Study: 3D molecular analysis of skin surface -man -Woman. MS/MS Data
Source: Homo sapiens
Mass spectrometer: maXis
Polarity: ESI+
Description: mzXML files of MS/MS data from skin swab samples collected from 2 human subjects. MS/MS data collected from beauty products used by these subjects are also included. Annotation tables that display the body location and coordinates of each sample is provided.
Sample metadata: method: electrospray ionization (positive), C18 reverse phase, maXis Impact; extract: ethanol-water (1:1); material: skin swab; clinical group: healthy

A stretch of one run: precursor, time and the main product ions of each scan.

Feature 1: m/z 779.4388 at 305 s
# INTENSE (> 30 %)
779.438
# MODERATE (10–30 %)
255.131, 299.125, 611.200, 161.069, 494.319, 228.073, 209.087, 435.286, 245.119, 486.680, 166.115, 375.072, 450.249, 251.170, 294.182, 333.206, 698.438

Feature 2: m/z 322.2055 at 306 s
# INTENSE (> 30 %)
140.037, 229.995, 275.182, 293.173, 294.210, 117.063, 320.233, 229.018, 227.052, 301.125, 163.058, 223.096
# MODERATE (10–30 %)
235.072, 283.213, 305.167, 208.250, 235.045, 243.151

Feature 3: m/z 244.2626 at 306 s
# INTENSE (> 30 %)
244.264, 135.123, 191.171
# MODERATE (10–30 %)
242.174, 175.143, 180.132, 183.128, 201.886, 135.000, 177.092, 175.087, 133.099, 194.160, 210.104

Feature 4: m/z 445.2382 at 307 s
# INTENSE (> 30 %)
445.243, 397.689, 412.235, 434.759
# MODERATE (10–30 %)
263.163, 443.199, 366.228, 131.072, 125.095, 380.973, 428.231, 434.730, 149.151, 282.185, 385.176, 396.206, 278.148, 393.363

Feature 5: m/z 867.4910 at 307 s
# INTENSE (> 30 %)
867.488, 507.293, 682.124, 405.141, 827.248, 250.061, 582.034, 740.316, 251.081, 313.197, 732.770
# MODERATE (10–30 %)
304.179, 733.999, 665.402, 250.083, 684.392, 415.084, 347.217

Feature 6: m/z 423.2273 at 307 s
# INTENSE (> 30 %)
421.260, 421.295, 409.250, 393.157, 133.067, 213.048, 171.138, 413.699, 376.167, 385.289, 405.242, 269.183, 306.140, 348.873, 362.979, 375.206, 364.190, 379.164

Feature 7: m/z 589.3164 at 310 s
# INTENSE (> 30 %)
227.124, 171.095, 401.216, 553.321, 571.307, 587.034, 576.325, 587.326, 298.719, 539.346, 375.218, 182.972, 348.197, 458.296, 475.440, 528.228, 586.417, 199.125

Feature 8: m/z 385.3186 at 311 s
# INTENSE (> 30 %)
385.318, 383.243
# MODERATE (10–30 %)
330.201, 319.309, 357.152, 353.180, 170.013, 215.995, 337.101, 175.148, 369.133, 125.099, 207.135, 180.843, 148.120, 340.662, 323.247, 340.210

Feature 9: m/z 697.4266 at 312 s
# INTENSE (> 30 %)
697.428, 695.414, 429.278, 333.213, 132.107, 199.116, 381.273
# MODERATE (10–30 %)
577.688, 583.245, 453.100, 665.377, 341.232, 127.030, 695.353, 492.206, 369.198, 457.849, 483.188

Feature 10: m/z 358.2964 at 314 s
# INTENSE (> 30 %)
358.297, 299.223
# MODERATE (10–30 %)
294.275, 343.261, 126.090, 305.148, 130.090, 161.095, 294.179, 245.072, 295.286
# FAINT (≤ 10 %)
132.102, 265.149, 312.183, 165.935, 245.141, 339.249, 129.068

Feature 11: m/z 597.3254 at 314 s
# INTENSE (> 30 %)
597.325, 595.345
# MODERATE (10–30 %)
594.358, 346.150, 595.410, 217.097, 262.260, 538.099, 239.161, 325.172, 202.127, 501.255, 558.204, 357.201, 451.724, 506.379, 353.199, 345.203

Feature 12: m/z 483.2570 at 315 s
# INTENSE (> 30 %)
483.255
# FAINT (≤ 10 %)
481.267, 183.072, 296.210, 184.005, 394.232, 269.271, 227.059, 151.034, 245.147, 320.124, 379.886, 481.313, 437.286, 167.109, 370.308, 185.086, 480.292
